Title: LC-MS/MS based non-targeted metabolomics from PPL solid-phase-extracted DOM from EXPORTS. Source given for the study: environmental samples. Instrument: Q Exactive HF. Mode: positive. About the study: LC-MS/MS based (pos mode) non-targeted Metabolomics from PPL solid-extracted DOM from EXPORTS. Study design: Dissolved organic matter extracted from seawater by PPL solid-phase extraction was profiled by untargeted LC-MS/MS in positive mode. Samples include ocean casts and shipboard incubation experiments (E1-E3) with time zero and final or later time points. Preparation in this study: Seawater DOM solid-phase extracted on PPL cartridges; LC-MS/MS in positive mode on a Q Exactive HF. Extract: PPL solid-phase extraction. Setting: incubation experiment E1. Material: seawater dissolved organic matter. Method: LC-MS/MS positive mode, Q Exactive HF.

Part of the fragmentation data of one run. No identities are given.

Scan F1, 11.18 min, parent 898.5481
592.649; 5 | 405.286; 17 | 403.292; 20 | 303.317; 6 | 294.224; 7 | 185.160; 57 | 184.166; 7 | 183.162; 66 | 147.186; 11 | 74.097; 100

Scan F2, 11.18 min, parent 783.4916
531.058; 3 | 403.288; 7 | 401.292; 6 | 292.227; 8 | 185.160; 15 | 183.162; 88 | 147.186; 17 | 134.051; 3 | 132.056; 3 | 74.097; 100

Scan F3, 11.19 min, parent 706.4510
622.349; 3 | 223.794; 6 | 185.159; 31 | 183.163; 28 | 147.186; 4 | 75.101; 10 | 74.935; 3 | 74.097; 100 | 57.070; 5 | 54.034; 3

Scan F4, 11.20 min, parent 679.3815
350.184; 5 | 243.118; 7 | 241.121; 13 | 205.145; 13 | 185.160; 6 | 183.162; 21 | 134.052; 19 | 132.055; 100 | 96.079; 9 | 74.097; 85

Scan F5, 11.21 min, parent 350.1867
218.780; 4 | 153.909; 4 | 132.055; 84 | 96.079; 19 | 74.097; 100 | 57.071; 4

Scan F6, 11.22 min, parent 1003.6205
403.292; 31 | 401.295; 23 | 400.983; 6 | 353.283; 5 | 235.299; 6 | 185.159; 28 | 183.162; 100 | 147.186; 16 | 89.894; 5 | 74.097; 64

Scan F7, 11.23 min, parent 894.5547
405.290; 3 | 403.292; 18 | 401.295; 13 | 294.225; 5 | 292.228; 7 | 185.159; 36 | 184.166; 4 | 183.162; 100 | 147.186; 17 | 74.097; 80

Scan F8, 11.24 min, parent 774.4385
595.717; 4 | 303.314; 4 | 237.079; 6 | 229.110; 19 | 227.111; 26 | 183.163; 23 | 147.186; 5 | 109.057; 4 | 74.097; 100 | 57.071; 5

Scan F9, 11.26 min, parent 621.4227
185.159; 14 | 183.162; 55 | 147.186; 10 | 74.097; 100 | 57.071; 1

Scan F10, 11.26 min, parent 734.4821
405.290; 2 | 294.225; 4 | 186.162; 2 | 185.159; 50 | 184.166; 3 | 183.162; 50 | 147.186; 13 | 142.159; 3 | 75.100; 2 | 74.097; 100

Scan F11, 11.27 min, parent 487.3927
199.767; 5 | 74.097; 100 | 57.070; 11

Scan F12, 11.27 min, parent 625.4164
366.419; 1 | 303.330; 2 | 219.175; 2 | 185.159; 40 | 184.167; 2 | 183.162; 26 | 171.015; 2 | 147.186; 10 | 75.100; 3 | 74.097; 100

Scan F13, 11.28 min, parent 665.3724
635.932; 3 | 303.331; 9 | 239.069; 3 | 229.110; 19 | 227.112; 24 | 183.162; 16 | 147.187; 3 | 117.091; 4 | 74.097; 100 | 59.050; 10

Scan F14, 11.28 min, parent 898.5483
405.288; 11 | 403.290; 9 | 308.171; 5 | 294.226; 5 | 185.159; 53 | 183.162; 47 | 147.186; 10 | 91.932; 4 | 75.100; 6 | 74.097; 100

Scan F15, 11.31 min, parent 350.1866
303.347; 5 | 303.314; 7 | 132.055; 77 | 115.853; 4 | 96.079; 21 | 74.097; 100 | 57.045; 3 | 51.049; 3

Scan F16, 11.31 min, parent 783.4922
683.752; 4 | 401.293; 10 | 303.330; 9 | 292.229; 8 | 259.300; 4 | 185.160; 17 | 183.162; 92 | 147.186; 14 | 80.059; 4 | 74.097; 100

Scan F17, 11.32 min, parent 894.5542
405.286; 4 | 403.290; 19 | 401.295; 18 | 303.328; 8 | 294.224; 5 | 292.228; 8 | 185.160; 33 | 183.162; 100 | 147.186; 15 | 74.097; 77

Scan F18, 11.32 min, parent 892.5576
403.291; 14 | 401.294; 18 | 303.323; 4 | 292.229; 8 | 216.926; 8 | 216.901; 5 | 185.160; 13 | 183.162; 100 | 147.186; 12 | 74.097; 69

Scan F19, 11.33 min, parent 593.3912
338.033; 3 | 310.310; 4 | 185.159; 12 | 183.162; 51 | 182.779; 4 | 147.186; 7 | 138.994; 3 | 124.913; 3 | 82.017; 3 | 74.097; 100

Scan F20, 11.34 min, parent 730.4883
403.292; 2 | 401.292; 2 | 294.225; 2 | 292.228; 4 | 217.041; 3 | 185.159; 16 | 183.162; 82 | 147.186; 13 | 74.097; 100 | 57.071; 1

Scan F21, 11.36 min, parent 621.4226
185.159; 14 | 183.162; 56 | 147.186; 9 | 74.097; 100 | 57.071; 2

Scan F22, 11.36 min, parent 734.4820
303.323; 2 | 294.226; 4 | 186.162; 2 | 185.159; 47 | 184.166; 2 | 183.162; 45 | 147.186; 13 | 142.159; 3 | 75.101; 3 | 74.097; 100

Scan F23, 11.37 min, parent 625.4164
377.037; 2 | 303.334; 4 | 185.159; 33 | 184.167; 3 | 183.162; 25 | 171.014; 3 | 147.186; 8 | 75.101; 4 | 74.097; 100 | 57.071; 4

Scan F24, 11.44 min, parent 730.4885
403.290; 2 | 401.291; 2 | 294.224; 2 | 292.229; 4 | 218.169; 7 | 185.159; 16 | 183.162; 78 | 147.185; 12 | 74.097; 100 | 57.071; 4

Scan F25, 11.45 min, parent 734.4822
303.333; 13 | 216.855; 48 | 185.159; 33 | 183.162; 34 | 147.186; 9 | 87.034; 5 | 74.097; 100

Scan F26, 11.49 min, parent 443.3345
443.337; 100 | 385.177; 12 | 303.338; 4 | 303.306; 3 | 185.029; 10 | 171.014; 4 | 144.859; 3 | 131.890; 3 | 80.948; 4 | 74.097; 8

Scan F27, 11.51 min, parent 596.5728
491.457; 6 | 474.433; 5 | 227.212; 26 | 210.185; 100 | 95.086; 1 | 81.070; 1 | 74.097; 32 | 57.071; 3

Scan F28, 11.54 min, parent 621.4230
621.421; 4 | 514.910; 3 | 502.847; 3 | 280.141; 3 | 219.960; 6 | 185.159; 12 | 183.162; 44 | 147.186; 7 | 107.931; 3 | 74.097; 100

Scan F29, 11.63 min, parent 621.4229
395.905; 5 | 389.037; 5 | 220.751; 12 | 185.159; 13 | 183.162; 57 | 147.185; 12 | 74.097; 100 | 65.961; 4

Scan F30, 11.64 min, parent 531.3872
531.387; 100 | 303.332; 10 | 219.425; 21 | 135.668; 7 | 112.518; 7 | 80.720; 6 | 74.097; 11 | 58.608; 5

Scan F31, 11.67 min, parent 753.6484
753.648; 100 | 576.246; 7 | 472.377; 24 | 303.323; 13 | 270.318; 5 | 129.988; 6 | 82.945; 5

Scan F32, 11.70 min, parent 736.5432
663.452; 1 | 607.390; 4 | 551.327; 5 | 495.266; 11 | 439.203; 7 | 383.141; 5 | 327.078; 2 | 74.097; 100 | 57.071; 14

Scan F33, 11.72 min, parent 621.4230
527.724; 7 | 303.317; 7 | 218.158; 10 | 218.133; 20 | 185.159; 7 | 183.163; 50 | 147.186; 11 | 74.097; 100 | 70.031; 7

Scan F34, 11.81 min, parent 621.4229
607.988; 6 | 251.268; 7 | 185.159; 10 | 183.162; 40 | 147.186; 9 | 145.990; 6 | 131.868; 8 | 74.097; 100

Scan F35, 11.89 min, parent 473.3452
473.346; 100 | 363.078; 7 | 335.940; 8 | 99.881; 6 | 82.999; 6 | 74.097; 15 | 64.978; 7

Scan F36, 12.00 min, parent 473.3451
473.346; 100 | 444.456; 6 | 284.333; 6 | 218.746; 6 | 161.936; 7 | 83.928; 6 | 74.097; 15 | 69.015; 6 | 64.978; 8

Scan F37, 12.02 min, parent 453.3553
453.355; 100 | 407.344; 6 | 385.177; 19 | 303.324; 9 | 217.787; 24 | 147.933; 5

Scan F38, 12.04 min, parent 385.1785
303.332; 100 | 120.106; 77 | 107.126; 66 | 93.892; 68 | 80.948; 75 | 76.995; 62 | 74.097; 83

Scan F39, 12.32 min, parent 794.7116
794.711; 100 | 609.374; 2 | 513.439; 49 | 303.336; 4 | 90.925; 2 | 74.097; 3 | 64.978; 2 | 57.048; 2

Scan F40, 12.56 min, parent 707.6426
707.641; 100 | 626.383; 6 | 592.990; 7 | 171.148; 7 | 154.123; 8 | 100.928; 6 | 89.887; 6 | 87.038; 5 | 74.097; 10 | 66.040; 5

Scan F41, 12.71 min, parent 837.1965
837.196; 100 | 358.068; 7 | 357.068; 7 | 241.092; 6 | 239.094; 7 | 168.055; 7 | 167.056; 13 | 91.058; 25 | 73.047; 16 | 60.908; 6

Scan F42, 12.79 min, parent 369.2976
369.299; 100 | 303.329; 9 | 96.922; 10 | 80.948; 8 | 74.097; 6

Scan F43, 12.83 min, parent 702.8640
303.318; 7 | 288.723; 5 | 226.951; 100 | 197.975; 6 | 158.964; 47 | 156.175; 33 | 129.988; 15 | 112.852; 5 | 90.977; 66 | 80.948; 9

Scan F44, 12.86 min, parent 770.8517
406.768; 6 | 322.827; 7 | 303.311; 14 | 226.952; 100 | 158.964; 54 | 129.987; 17 | 92.912; 6 | 90.977; 50 | 80.948; 12 | 74.097; 8

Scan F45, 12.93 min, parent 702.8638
304.974; 7 | 226.952; 100 | 158.964; 67 | 156.175; 15 | 129.988; 18 | 90.977; 82 | 80.948; 8 | 67.056; 5 | 60.999; 6

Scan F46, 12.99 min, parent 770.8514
381.255; 7 | 371.681; 7 | 362.924; 8 | 342.952; 7 | 303.322; 8 | 226.952; 100 | 219.203; 20 | 158.964; 49 | 129.988; 21 | 90.977; 58

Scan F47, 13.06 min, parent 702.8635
362.927; 5 | 303.318; 8 | 265.965; 5 | 255.933; 5 | 226.952; 100 | 216.858; 27 | 158.964; 58 | 129.987; 21 | 90.977; 77 | 80.948; 10

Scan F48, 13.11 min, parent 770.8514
451.893; 5 | 362.927; 7 | 265.962; 8 | 235.281; 5 | 226.952; 100 | 226.926; 6 | 158.964; 50 | 129.988; 17 | 90.977; 50 | 80.948; 6

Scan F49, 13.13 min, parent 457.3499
457.351; 100 | 303.326; 11 | 253.297; 6 | 217.023; 29 | 216.997; 14 | 82.996; 5

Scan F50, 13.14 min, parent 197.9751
142.159; 49 | 129.988; 82 | 127.868; 4 | 119.904; 4 | 90.977; 12 | 85.998; 14 | 69.071; 6 | 62.982; 100

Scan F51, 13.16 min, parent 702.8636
362.930; 7 | 304.977; 4 | 303.340; 7 | 303.305; 5 | 287.893; 4 | 265.965; 5 | 226.952; 100 | 158.964; 51 | 129.987; 20 | 90.977; 57

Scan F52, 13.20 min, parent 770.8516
362.926; 11 | 303.339; 10 | 226.952; 100 | 225.814; 5 | 167.895; 5 | 158.964; 48 | 158.950; 8 | 129.988; 21 | 90.977; 52 | 80.948; 6

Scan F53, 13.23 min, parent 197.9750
142.159; 45 | 135.977; 6 | 129.988; 78 | 119.882; 5 | 100.067; 4 | 90.977; 10 | 85.998; 16 | 62.982; 100

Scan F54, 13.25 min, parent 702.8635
605.812; 5 | 586.514; 4 | 303.346; 7 | 303.313; 8 | 265.963; 8 | 226.951; 100 | 158.964; 58 | 129.988; 12 | 90.977; 77 | 80.948; 9

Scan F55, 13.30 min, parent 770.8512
362.927; 8 | 352.357; 5 | 303.318; 9 | 294.940; 6 | 265.963; 5 | 226.952; 100 | 158.964; 58 | 129.988; 22 | 90.977; 62 | 80.949; 5

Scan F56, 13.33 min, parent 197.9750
142.159; 37 | 129.988; 75 | 90.977; 6 | 85.998; 14 | 62.982; 100 | 57.070; 4

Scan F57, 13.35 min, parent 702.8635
391.279; 4 | 362.927; 6 | 304.824; 4 | 265.962; 7 | 226.952; 100 | 197.973; 5 | 158.964; 77 | 129.988; 18 | 90.977; 76 | 80.948; 4

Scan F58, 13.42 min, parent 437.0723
352.151; 6 | 311.126; 100 | 265.135; 4 | 186.774; 4 | 142.939; 38 | 100.056; 5 | 96.922; 8 | 90.977; 9 | 80.948; 49 | 74.097; 6

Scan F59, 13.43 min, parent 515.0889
379.111; 5 | 352.153; 6 | 311.126; 100 | 303.338; 6 | 158.963; 3 | 142.939; 23 | 142.928; 4 | 95.100; 3 | 90.977; 14 | 53.030; 4

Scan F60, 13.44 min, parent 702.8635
534.405; 4 | 362.925; 6 | 304.973; 5 | 226.952; 100 | 158.964; 69 | 142.158; 4 | 129.987; 14 | 90.977; 70 | 80.948; 6 | 74.097; 10

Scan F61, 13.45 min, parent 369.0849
352.154; 5 | 311.126; 89 | 225.113; 3 | 176.939; 3 | 142.939; 54 | 106.896; 3 | 96.922; 3 | 80.948; 100

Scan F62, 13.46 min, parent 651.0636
420.719; 5 | 379.114; 30 | 311.126; 100 | 310.841; 5 | 303.331; 6 | 226.951; 5 | 158.965; 6 | 142.938; 16 | 90.977; 18 | 74.097; 4

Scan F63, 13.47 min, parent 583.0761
408.293; 4 | 379.113; 10 | 352.153; 4 | 311.126; 100 | 311.085; 5 | 303.329; 4 | 235.938; 4 | 158.964; 8 | 142.939; 25 | 90.977; 26

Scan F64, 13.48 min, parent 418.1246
355.132; 7 | 311.126; 100 | 303.340; 19 | 294.306; 6 | 216.161; 6 | 142.939; 66 | 129.988; 24 | 102.925; 6 | 87.979; 5 | 62.982; 23

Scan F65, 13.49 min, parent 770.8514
362.928; 8 | 303.320; 6 | 265.962; 5 | 226.951; 100 | 216.928; 41 | 158.964; 60 | 129.988; 10 | 90.977; 54 | 80.948; 6 | 74.097; 5

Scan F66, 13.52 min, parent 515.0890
509.426; 3 | 379.113; 8 | 311.126; 100 | 311.085; 5 | 253.111; 4 | 217.990; 15 | 158.964; 4 | 142.939; 26 | 90.977; 12 | 87.007; 4

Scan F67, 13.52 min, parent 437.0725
311.126; 100 | 303.323; 13 | 148.144; 5 | 142.938; 44 | 126.106; 5 | 98.902; 4 | 96.922; 9 | 90.977; 5 | 80.948; 55 | 74.097; 6

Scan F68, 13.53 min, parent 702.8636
362.925; 6 | 303.329; 9 | 265.962; 4 | 226.952; 100 | 216.854; 6 | 216.830; 24 | 158.964; 57 | 129.988; 13 | 90.977; 75 | 74.097; 6

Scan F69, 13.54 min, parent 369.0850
352.151; 5 | 311.165; 7 | 311.126; 98 | 220.002; 4 | 185.105; 4 | 170.986; 4 | 142.939; 50 | 131.017; 4 | 80.948; 100 | 64.978; 4

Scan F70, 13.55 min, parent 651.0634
447.100; 6 | 379.114; 20 | 311.126; 100 | 303.340; 7 | 158.964; 8 | 142.939; 17 | 90.977; 18 | 74.097; 4

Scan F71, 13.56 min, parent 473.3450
473.346; 100 | 341.305; 6 | 339.323; 7 | 303.328; 10 | 142.939; 6 | 74.097; 7 | 65.997; 5

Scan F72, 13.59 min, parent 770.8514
362.927; 8 | 303.342; 8 | 265.960; 7 | 226.952; 100 | 216.929; 38 | 158.964; 52 | 156.175; 6 | 129.988; 15 | 90.977; 55 | 80.948; 5

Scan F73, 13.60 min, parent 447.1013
352.840; 2 | 352.153; 6 | 311.127; 100 | 311.085; 4 | 303.336; 6 | 142.939; 36 | 106.951; 3 | 90.977; 10

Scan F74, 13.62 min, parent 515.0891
379.112; 11 | 311.126; 100 | 303.351; 6 | 303.316; 12 | 142.939; 28 | 90.977; 17

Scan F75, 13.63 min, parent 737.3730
737.373; 100 | 617.426; 22 | 112.019; 3 | 81.929; 5 | 74.097; 39 | 58.923; 4 | 57.071; 6

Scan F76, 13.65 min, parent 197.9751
148.068; 4 | 142.159; 33 | 129.988; 70 | 90.977; 7 | 85.998; 10 | 69.071; 5 | 67.964; 4 | 62.982; 100 | 57.071; 4

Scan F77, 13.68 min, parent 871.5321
712.727; 2 | 709.657; 14 | 707.642; 100 | 582.229; 3 | 505.600; 2 | 303.328; 4 | 267.995; 2 | 216.973; 18 | 179.976; 2 | 153.080; 2

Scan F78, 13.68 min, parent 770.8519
362.928; 12 | 303.346; 11 | 303.304; 7 | 265.963; 4 | 226.952; 100 | 226.926; 6 | 158.964; 54 | 156.175; 7 | 129.988; 17 | 90.977; 63

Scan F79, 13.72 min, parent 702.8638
410.091; 3 | 378.028; 3 | 362.928; 4 | 304.974; 4 | 226.952; 100 | 217.805; 15 | 158.964; 68 | 129.988; 18 | 90.977; 74 | 68.950; 3

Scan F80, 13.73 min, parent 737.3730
737.373; 100 | 617.422; 21 | 573.399; 4 | 475.787; 3 | 303.347; 5 | 303.314; 3 | 81.928; 4 | 74.097; 28 | 72.080; 3 | 57.071; 5

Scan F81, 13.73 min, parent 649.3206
649.318; 100 | 529.373; 21 | 473.346; 5 | 468.184; 5 | 303.342; 14 | 303.306; 6 | 270.763; 6 | 142.939; 5 | 136.853; 4

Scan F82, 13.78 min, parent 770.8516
362.928; 8 | 303.326; 15 | 265.961; 5 | 255.931; 4 | 226.952; 100 | 158.964; 54 | 129.988; 15 | 90.977; 68 | 80.949; 5 | 56.075; 4

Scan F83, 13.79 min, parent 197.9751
142.159; 42 | 129.988; 79 | 116.871; 4 | 90.977; 11 | 85.998; 13 | 62.982; 100

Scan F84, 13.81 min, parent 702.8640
304.976; 4 | 303.332; 6 | 265.963; 4 | 226.952; 100 | 217.795; 17 | 158.964; 63 | 129.988; 16 | 90.977; 85 | 89.060; 5 | 80.948; 4

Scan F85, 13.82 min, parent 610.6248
537.530; 10 | 303.329; 7 | 299.306; 24 | 282.279; 100 | 282.246; 9 | 281.295; 21 | 257.043; 5 | 220.276; 14 | 152.964; 4 | 74.097; 21

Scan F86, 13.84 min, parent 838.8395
818.224; 6 | 612.205; 5 | 362.924; 14 | 294.939; 6 | 265.962; 9 | 226.952; 100 | 212.788; 5 | 158.964; 46 | 129.988; 13 | 90.977; 49

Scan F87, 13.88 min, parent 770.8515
513.188; 4 | 362.925; 7 | 303.348; 8 | 265.965; 7 | 255.932; 5 | 226.952; 100 | 170.145; 4 | 158.964; 57 | 129.988; 15 | 90.977; 64

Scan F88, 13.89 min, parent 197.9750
173.789; 4 | 173.058; 4 | 142.159; 41 | 129.988; 78 | 90.977; 6 | 85.998; 13 | 69.071; 5 | 62.982; 100 | 61.950; 3 | 55.935; 4

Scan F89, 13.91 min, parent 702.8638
649.673; 3 | 362.928; 4 | 304.972; 3 | 294.940; 4 | 226.951; 100 | 158.964; 61 | 152.836; 3 | 129.988; 14 | 90.977; 72 | 80.949; 5

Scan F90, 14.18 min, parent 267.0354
267.035; 19 | 265.020; 21 | 252.983; 31 | 251.003; 7 | 247.012; 8 | 229.001; 37 | 227.022; 11 | 211.027; 7 | 91.058; 96 | 73.047; 100

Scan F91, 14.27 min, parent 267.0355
267.035; 21 | 265.019; 23 | 252.983; 23 | 247.012; 7 | 229.001; 34 | 227.023; 11 | 225.043; 7 | 211.028; 7 | 91.058; 90 | 73.047; 100

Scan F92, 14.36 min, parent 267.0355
267.035; 21 | 265.020; 26 | 252.983; 30 | 251.005; 8 | 247.012; 8 | 229.002; 39 | 227.022; 11 | 211.027; 9 | 91.058; 99 | 73.047; 100

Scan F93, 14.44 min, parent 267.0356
267.035; 21 | 265.020; 22 | 252.983; 26 | 251.005; 8 | 229.002; 34 | 227.023; 9 | 225.043; 6 | 211.028; 5 | 91.058; 90 | 73.047; 100

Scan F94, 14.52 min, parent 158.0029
148.018; 6 | 125.003; 100 | 116.071; 3 | 113.060; 3 | 106.992; 43 | 100.076; 4 | 97.008; 30 | 78.998; 16 | 72.081; 4 | 63.003; 3

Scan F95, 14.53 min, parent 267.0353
267.035; 24 | 265.019; 22 | 252.984; 28 | 251.004; 12 | 248.988; 5 | 229.002; 36 | 227.022; 11 | 225.043; 9 | 91.058; 92 | 73.047; 100

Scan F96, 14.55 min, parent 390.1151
301.039; 14 | 285.046; 65 | 283.031; 100 | 267.033; 5 | 267.000; 7 | 97.103; 4 | 89.890; 6

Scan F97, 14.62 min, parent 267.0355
267.035; 18 | 265.021; 19 | 252.983; 28 | 251.003; 6 | 229.002; 36 | 227.023; 11 | 225.043; 5 | 211.028; 5 | 91.058; 79 | 73.047; 100

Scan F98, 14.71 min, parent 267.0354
267.035; 20 | 265.020; 19 | 252.983; 28 | 251.005; 7 | 247.013; 6 | 229.002; 34 | 227.022; 11 | 211.027; 6 | 91.058; 91 | 73.047; 100

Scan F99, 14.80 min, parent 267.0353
267.035; 21 | 265.019; 24 | 252.984; 29 | 251.005; 8 | 229.002; 38 | 227.022; 12 | 225.043; 5 | 211.027; 8 | 91.058; 98 | 73.047; 100

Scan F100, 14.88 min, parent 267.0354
267.035; 20 | 265.020; 22 | 252.983; 25 | 251.004; 7 | 229.002; 33 | 227.022; 11 | 225.042; 6 | 211.027; 7 | 91.058; 82 | 73.047; 100

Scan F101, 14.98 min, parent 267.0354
267.035; 22 | 265.020; 23 | 252.983; 29 | 251.005; 8 | 248.988; 5 | 229.002; 37 | 227.022; 11 | 211.027; 7 | 91.058; 92 | 73.047; 100

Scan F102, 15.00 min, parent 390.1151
301.042; 11 | 299.061; 2 | 285.075; 1 | 285.046; 59 | 285.012; 4 | 283.030; 100 | 269.015; 6 | 267.035; 3 | 267.000; 8 | 186.115; 2

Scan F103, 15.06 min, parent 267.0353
267.034; 22 | 265.020; 23 | 252.983; 29 | 251.004; 9 | 229.001; 39 | 227.022; 13 | 225.043; 7 | 211.028; 7 | 91.058; 95 | 73.047; 100

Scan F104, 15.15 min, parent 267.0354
267.035; 24 | 265.020; 23 | 252.983; 29 | 251.005; 9 | 248.989; 6 | 229.001; 37 | 227.022; 11 | 211.027; 6 | 91.058; 93 | 73.047; 100

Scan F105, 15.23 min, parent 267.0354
267.035; 22 | 265.020; 23 | 252.983; 25 | 251.005; 9 | 229.001; 34 | 227.022; 11 | 225.042; 7 | 211.027; 7 | 91.058; 92 | 73.047; 100

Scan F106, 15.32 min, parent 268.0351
268.036; 26 | 266.020; 32 | 253.983; 27 | 230.002; 30 | 229.002; 15 | 92.057; 20 | 91.058; 86 | 74.047; 26 | 73.047; 100 | 71.005; 11

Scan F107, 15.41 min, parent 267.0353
267.035; 20 | 265.020; 21 | 252.983; 25 | 251.005; 8 | 229.001; 38 | 227.022; 11 | 225.042; 6 | 211.027; 6 | 91.058; 93 | 73.047; 100

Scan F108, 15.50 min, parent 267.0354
267.035; 22 | 265.020; 21 | 252.983; 27 | 251.005; 8 | 247.012; 6 | 229.002; 35 | 227.022; 11 | 211.027; 7 | 91.058; 88 | 73.047; 100

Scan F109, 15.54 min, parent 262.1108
239.095; 100 | 214.251; 7 | 176.100; 7 | 91.058; 52 | 73.047; 43

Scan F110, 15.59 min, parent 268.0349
268.036; 34 | 266.021; 31 | 253.983; 36 | 230.002; 41 | 229.001; 18 | 92.058; 19 | 91.058; 100 | 74.051; 18 | 74.047; 26 | 73.047; 95

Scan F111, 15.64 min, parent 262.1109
239.095; 100 | 221.085; 8 | 91.058; 48 | 82.010; 7 | 73.047; 41

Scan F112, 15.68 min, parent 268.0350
268.036; 29 | 266.021; 32 | 253.984; 36 | 252.005; 15 | 230.001; 37 | 229.002; 17 | 92.058; 21 | 91.058; 96 | 74.047; 23 | 73.047; 100

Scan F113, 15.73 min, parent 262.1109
239.095; 100 | 222.869; 6 | 221.085; 13 | 91.058; 44 | 73.047; 44

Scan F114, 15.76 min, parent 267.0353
267.035; 21 | 265.020; 21 | 252.983; 27 | 251.005; 10 | 229.002; 37 | 227.023; 10 | 225.042; 6 | 211.026; 6 | 91.058; 86 | 73.047; 100

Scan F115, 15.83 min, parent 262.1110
239.120; 9 | 239.095; 100 | 221.086; 7 | 93.872; 6 | 91.058; 43 | 84.871; 5 | 73.047; 32

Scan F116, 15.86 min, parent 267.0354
267.035; 20 | 265.020; 18 | 252.983; 24 | 251.005; 7 | 229.002; 34 | 227.022; 10 | 225.042; 6 | 211.028; 6 | 91.058; 84 | 73.047; 100

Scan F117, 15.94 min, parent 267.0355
267.035; 26 | 265.020; 24 | 252.983; 29 | 251.004; 7 | 247.013; 6 | 229.002; 39 | 227.023; 12 | 225.042; 6 | 91.058; 94 | 73.047; 100
